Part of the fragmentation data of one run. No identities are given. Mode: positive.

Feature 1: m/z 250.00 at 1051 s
{55.055, 53} {57.070, 47} {65.039, 49} {67.054, 50} {69.070, 47} {69.992, 730}
{70.029, 291} {79.059, 44} {81.077, 68} {83.093, 33} {91.059, 76} {95.090, 96}
{109.101, 53} {113.034, 999} {114.038, 39} {115.054, 42} {123.117, 33} {128.062, 36}
{149.023, 95} {156.040, 81} {182.056, 492} {183.060, 38} {200.066, 639} {201.070, 44}
{226.082, 69} {230.190, 37} {244.093, 936} {245.096, 89}

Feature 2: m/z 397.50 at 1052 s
{55.055, 150} {57.070, 236} {59.061, 999} {65.039, 81} {67.054, 145} {69.070, 118}
{71.086, 166} {79.059, 139} {80.955, 73} {81.077, 143} {89.066, 241} {91.059, 331}
{93.074, 90} {95.090, 123} {105.071, 108} {109.101, 96} {113.034, 76} {115.054, 67}
{117.070, 178} {121.065, 99} {123.117, 65} {133.086, 217} {149.023, 74} {165.091, 131}
{244.093, 117} {271.154, 120} {315.180, 102} {343.224, 88}

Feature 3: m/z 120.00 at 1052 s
{50.015, 210} {51.023, 187} {53.002, 186} {53.039, 291} {55.054, 660} {58.029, 230}
{58.065, 488} {59.049, 999} {59.073, 373} {60.045, 243} {62.929, 145} {65.039, 905}
{67.054, 865} {69.034, 147} {69.070, 292} {79.059, 472} {81.077, 332} {91.059, 888}
{93.074, 182} {95.053, 282} {95.090, 219} {98.987, 497} {100.079, 470} {105.046, 192}
{105.071, 245} {115.054, 412} {117.070, 274} {118.086, 306}

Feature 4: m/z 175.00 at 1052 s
{51.023, 259} {53.039, 215} {55.055, 237} {62.929, 213} {63.023, 396} {65.039, 808}
{67.054, 211} {69.070, 180} {79.059, 376} {81.077, 281} {83.093, 190} {91.059, 367}
{93.074, 254} {95.053, 297} {95.090, 264} {105.046, 211} {105.071, 229} {107.087, 204}
{115.054, 197} {119.085, 177} {121.028, 518} {121.040, 336} {133.028, 276} {135.044, 406}
{138.993, 495} {140.991, 226} {149.023, 999} {163.039, 667}

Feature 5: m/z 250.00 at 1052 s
{55.055, 55} {57.070, 51} {65.039, 46} {67.054, 48} {69.070, 52} {69.992, 757}
{70.029, 308} {79.059, 45} {81.077, 66} {83.093, 37} {91.059, 80} {95.090, 103}
{105.071, 31} {109.101, 50} {113.034, 999} {114.038, 46} {115.054, 38} {123.117, 31}
{128.062, 34} {149.023, 98} {156.040, 85} {182.056, 502} {183.060, 38} {200.066, 687}
{201.070, 55} {226.082, 71} {244.093, 990} {245.096, 97}

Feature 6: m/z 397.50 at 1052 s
{55.055, 137} {57.070, 222} {59.061, 999} {65.039, 94} {67.054, 124} {69.070, 106}
{71.086, 160} {79.059, 126} {80.955, 64} {81.077, 138} {89.066, 240} {91.059, 396}
{93.074, 85} {95.090, 118} {105.071, 98} {109.101, 93} {113.035, 74} {115.054, 70}
{117.070, 313} {121.065, 92} {133.086, 214} {149.023, 68} {165.091, 123} {177.112, 65}
{244.093, 107} {271.154, 110} {315.180, 99} {343.224, 78}

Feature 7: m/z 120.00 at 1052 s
{50.015, 252} {51.023, 181} {53.002, 162} {53.039, 296} {55.055, 700} {58.029, 182}
{58.065, 472} {59.049, 953} {59.073, 396} {60.045, 214} {62.929, 160} {65.039, 936}
{67.054, 834} {69.034, 145} {69.070, 330} {79.059, 417} {81.077, 323} {91.059, 999}
{93.074, 201} {95.053, 272} {95.090, 197} {98.987, 475} {100.079, 380} {105.046, 205}
{105.071, 212} {115.054, 602} {117.070, 352} {118.086, 298}

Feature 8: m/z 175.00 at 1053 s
{51.023, 234} {53.039, 225} {55.054, 264} {62.929, 323} {63.023, 409} {65.039, 807}
{67.054, 215} {69.070, 195} {79.059, 382} {81.077, 276} {83.093, 216} {91.059, 371}
{93.074, 268} {95.053, 332} {95.090, 318} {105.046, 219} {105.071, 230} {107.087, 229}
{115.054, 187} {119.085, 187} {121.028, 523} {121.039, 320} {121.101, 165} {133.028, 270}
{135.044, 367} {138.993, 299} {149.023, 999} {163.039, 700}

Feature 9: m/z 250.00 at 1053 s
{55.055, 59} {57.070, 54} {65.039, 53} {67.054, 56} {69.070, 58} {69.992, 745}
{70.029, 300} {79.059, 53} {81.077, 72} {83.093, 38} {91.059, 79} {95.090, 137}
{105.071, 35} {109.101, 53} {113.034, 999} {114.038, 43} {115.054, 40} {121.101, 36}
{123.080, 41} {128.062, 37} {149.023, 100} {156.040, 86} {182.056, 476} {200.066, 639}
{201.070, 43} {226.082, 63} {244.093, 953} {245.096, 89}

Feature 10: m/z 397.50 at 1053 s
{55.055, 156} {57.070, 236} {59.061, 999} {65.039, 119} {67.054, 152} {69.070, 134}
{71.086, 156} {79.059, 142} {80.955, 72} {81.077, 147} {89.066, 225} {91.059, 539}
{93.074, 91} {95.090, 140} {105.071, 111} {109.101, 105} {113.034, 88} {115.054, 94}
{117.070, 419} {121.065, 94} {123.117, 75} {133.086, 215} {149.023, 69} {165.091, 112}
{244.093, 117} {271.154, 97} {315.180, 90} {343.224, 70}

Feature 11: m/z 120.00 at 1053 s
{50.015, 218} {51.023, 201} {53.002, 175} {53.039, 223} {55.054, 719} {58.029, 158}
{58.065, 458} {59.049, 954} {59.073, 304} {60.045, 194} {62.929, 181} {65.039, 859}
{67.054, 797} {69.034, 125} {69.070, 370} {79.059, 386} {81.077, 279} {91.059, 999}
{93.074, 186} {95.053, 228} {95.090, 197} {98.987, 410} {100.079, 346} {105.046, 180}
{105.071, 189} {115.054, 605} {117.070, 402} {118.086, 297}

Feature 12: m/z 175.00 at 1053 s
{51.023, 250} {53.039, 250} {55.054, 248} {62.929, 193} {63.023, 435} {65.039, 858}
{67.054, 232} {69.070, 217} {79.059, 367} {81.077, 321} {83.093, 194} {91.059, 393}
{93.074, 294} {95.053, 291} {95.090, 331} {105.046, 224} {105.071, 232} {107.087, 258}
{113.034, 171} {115.054, 208} {119.085, 182} {121.028, 568} {121.039, 368} {133.028, 271}
{135.044, 381} {138.993, 275} {149.023, 999} {163.039, 663}

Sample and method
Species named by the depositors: Air samples (PM2.5)
Instrument: Q Exactive HF-X
Sample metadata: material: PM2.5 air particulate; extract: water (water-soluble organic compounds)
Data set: MCOH LC-Orbitrap HRMS ESI+ WSOC Dataset
Repository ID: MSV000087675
